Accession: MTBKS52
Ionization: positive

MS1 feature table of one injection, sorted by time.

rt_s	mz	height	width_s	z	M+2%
889	237.219	1.0e1	4	-	-
890	507.266	3.8e1	7	-	-
890	284.916	3.0e1	8	-	-
890	138.977	1.5e1	6	-	-
890	480.441	1.4e1	5	-	-
890	1021.480	1.2e1	5	-	-
890	453.794	1.2e1	7	-	-
890	182.965	4.2e1	10	-	-
890	449.275	2.5e1	6	-	-
890	604.598	1.3e1	3	-	-
891	639.138	2.3e1	5	-	-
891	508.483	2.0e1	2	-	-
891	290.615	1.8e1	6	-	-
891	114.015	1.2e1	4	-	-
891	492.452	1.1e1	5	-	-
891	602.568	9.3e0	5	-	-
892	467.279	3.0e1	5	-	-
892	506.259	2.2e1	7	-	-
892	967.575	1.3e1	3	-	-
892	113.970	1.2e1	4	-	-
892	511.521	8.1e0	4	-	-
892	689.150	8.1e0	4	-	-
892	607.633	6.1e0	5	-	-
892	483.491	8.1e0	5	-	-
893	576.559	1.2e1	5	-	-
893	676.676	7.1e0	3	-	-
893	186.985	4.8e1	6	-	-
893	554.596	1.0e1	5	-	-
894	687.123	1.4e1	5	-	-
894	137.966	1.3e1	4	-	-
894	543.210	2.1e1	4	-	-
894	271.097	2.0e1	8	-	-
894	716.180	5.1e0	4	-	-
895	552.551	1.2e1	4	-	-
895	182.964	4.8e1	3	-	-
896	518.480	1.3e1	5	-	-
896	592.597	1.0e1	5	-	-
897	102.127	1.4e1	3	-	-
897	523.525	1.2e1	7	-	-
897	113.517	1.1e1	5	-	-
897	567.564	6.7e0	4	-	-
898	223.996	3.9e1	4	-	-
898	644.621	1.5e1	4	-	-
898	113.964	1.4e1	4	-	-
898	620.621	1.2e1	7	-	-
898	183.968	1.3e1	4	-	-
898	246.886	1.1e1	3	-	-
898	528.536	1.0e1	5	-	-
898	540.452	9.1e0	4	-	-
898	457.355	8.1e0	4	-	-
899	263.244	2.9e1	7	-	-
899	395.368	7.1e0	4	-	-
899	336.334	4.9e1	4	-	-
899	467.283	2.4e1	5	-	-
899	138.977	2.2e1	5	-	-
899	376.318	1.9e1	6	-	-
899	340.177	1.8e1	6	-	-
899	552.575	1.3e1	4	-	-
899	102.508	9.1e0	4	-	-
900	284.920	3.8e1	5	-	-
900	182.193	1.3e1	4	-	-
900	715.216	1.2e1	6	-	-
900	582.598	1.9e1	4	-	-
900	158.973	1.2e1	4	-	-
901	467.283	2.4e1	5	-	-
901	625.651	6.1e0	5	-	-
901	566.571	2.0e1	7	-	-
901	494.479	1.9e1	9	-	-
901	604.581	1.5e1	4	-	-
901	546.505	1.4e1	4	-	-
902	282.282	5.1e1	4	-	-
902	256.918	2.0e1	6	-	-
902	117.966	1.4e1	5	-	-
902	124.970	1.1e1	6	-	-
902	662.668	9.1e0	5	-	-
902	550.534	2.1e1	7	-	-
902	592.580	1.8e1	7	-	-
902	632.610	1.6e1	4	-	-
902	570.489	1.2e1	4	-	-
902	178.999	9.1e0	3	-	-
903	142.992	3.6e1	23	-	-
903	137.964	2.1e1	5	-	-
903	158.967	1.8e1	2	-	-
903	270.281	6.1e0	4	-	-
903	245.888	4.4e1	4	-	-
903	541.209	4.2e1	9	1	-
903	286.911	2.8e1	9	-	-
903	101.009	2.5e1	13	-	-
903	113.968	2.0e1	9	-	-
903	470.466	1.3e1	5	-	-
903	634.642	1.3e1	4	-	-
904	596.621	2.0e1	3	-	-
904	313.911	1.8e1	7	-	-
904	102.130	1.3e1	16	-	-
904	102.510	1.3e1	12	-	-
904	523.518	1.1e1	3	-	-
904	652.698	8.1e0	5	-	-
904	145.962	4.8e1	5	-	-
904	467.283	2.4e1	6	-	-
904	522.495	1.9e1	12	-	-
904	167.996	1.2e1	3	-	-
904	674.664	8.1e0	5	-	-
904	569.570	7.1e0	4	-	-
905	453.783	2.8e1	6	-	-
905	485.284	1.6e1	5	-	-
905	616.567	1.5e1	4	-	-
905	471.256	7.1e0	2	-	-
905	306.910	5.1e0	5	-	-
905	520.494	1.5e1	6	-	-
906	245.883	5.2e1	11	-	-
906	241.889	2.8e1	8	-	-
906	100.964	2.4e1	4	-	-
906	578.579	2.2e1	5	-	-
906	610.630	1.5e1	5	-	-
906	641.140	1.5e1	8	-	-
906	103.961	1.2e1	7	-	-
906	602.553	1.1e1	5	-	-
906	685.158	6.1e0	5	-	-
907	538.532	2.7e1	8	-	-
907	536.526	2.3e1	4	-	-
907	224.998	1.3e1	4	-	-
907	662.686	1.3e1	3	-	-
907	542.222	9.9e0	4	-	-
907	413.342	6.1e0	5	-	-
907	145.959	4.3e1	3	-	-
907	534.496	2.2e1	7	-	-
907	552.559	1.9e1	9	-	-
907	156.993	1.9e1	3	-	-
907	547.507	1.0e1	4	-	-
908	552.544	2.0e1	6	-	-
908	565.545	1.2e1	3	-	-
908	100.959	2.2e1	17	-	-
909	110.020	2.8e1	28	-	-
909	313.909	2.2e1	7	-	-
909	576.559	2.0e1	3	-	-
909	540.558	1.6e1	8	-	-
909	586.538	1.2e1	4	-	-
909	147.957	1.2e1	5	-	-
909	103.954	1.2e1	5	-	-
909	550.544	2.4e1	5	-	-
909	381.208	2.1e1	3	-	-
909	473.258	9.1e0	3	-	-
909	519.476	7.1e0	6	-	-
910	548.530	2.3e1	5	-	-
910	508.498	2.1e1	4	-	-
910	620.637	1.6e1	3	-	-
910	644.618	1.4e1	4	-	-
910	101.011	3.6e1	4	-	-
910	510.503	2.7e1	7	-	-
910	540.543	2.5e1	5	-	-
910	494.821	2.5e1	8	-	-
910	314.282	2.0e1	12	-	-
911	101.966	1.7e1	7	-	-
911	572.527	1.4e1	5	-	-
911	185.988	1.0e1	3	-	-
911	284.917	5.2e1	15	-	-
911	678.703	7.1e0	4	-	-
911	615.559	7.1e0	4	-	-
912	124.963	1.3e1	4	-	-
912	188.986	9.1e0	7	-	-
912	256.913	2.5e1	7	-	-
912	546.509	2.0e1	4	-	-
912	523.508	1.8e1	6	-	-
912	591.265	1.7e1	7	-	-
912	537.521	1.3e1	6	-	-
913	538.525	2.6e1	6	-	-
913	648.648	1.8e1	4	-	-
913	137.968	1.6e1	15	-	-
913	650.653	1.5e1	8	-	-
913	591.566	9.6e0	3	-	-
913	308.305	2.0e1	5	-	-
913	136.024	1.1e1	7	-	-
913	660.653	1.1e1	4	-	-
913	565.541	1.1e1	4	-	-
914	551.528	1.6e1	4	-	-
914	101.509	3.7e1	23	-	-
914	540.553	2.2e1	4	-	-
915	245.882	5.0e1	6	-	-
915	145.957	3.8e1	9	-	-
915	114.018	2.8e1	14	-	-
915	608.620	2.4e1	8	-	-
915	308.297	2.4e1	4	-	-
915	539.544	1.4e1	4	-	-
915	142.990	3.3e1	10	-	-
915	576.550	2.8e1	5	-	-
915	622.647	2.5e1	4	-	-
915	619.592	1.5e1	4	-	-
915	131.537	7.1e0	16	-	-
916	554.562	2.6e1	4	-	-
916	617.593	1.4e1	7	-	-
916	537.542	1.0e1	4	-	-
916	670.631	8.1e0	4	-	-
916	256.923	2.9e1	4	-	-
916	338.355	2.8e1	7	-	-
916	522.506	2.4e1	9	-	-
916	552.555	2.4e1	6	-	-
916	470.479	9.6e0	4	-	-
917	101.510	3.6e1	11	-	-
917	586.543	1.7e1	4	-	-
917	101.961	1.4e1	7	-	-
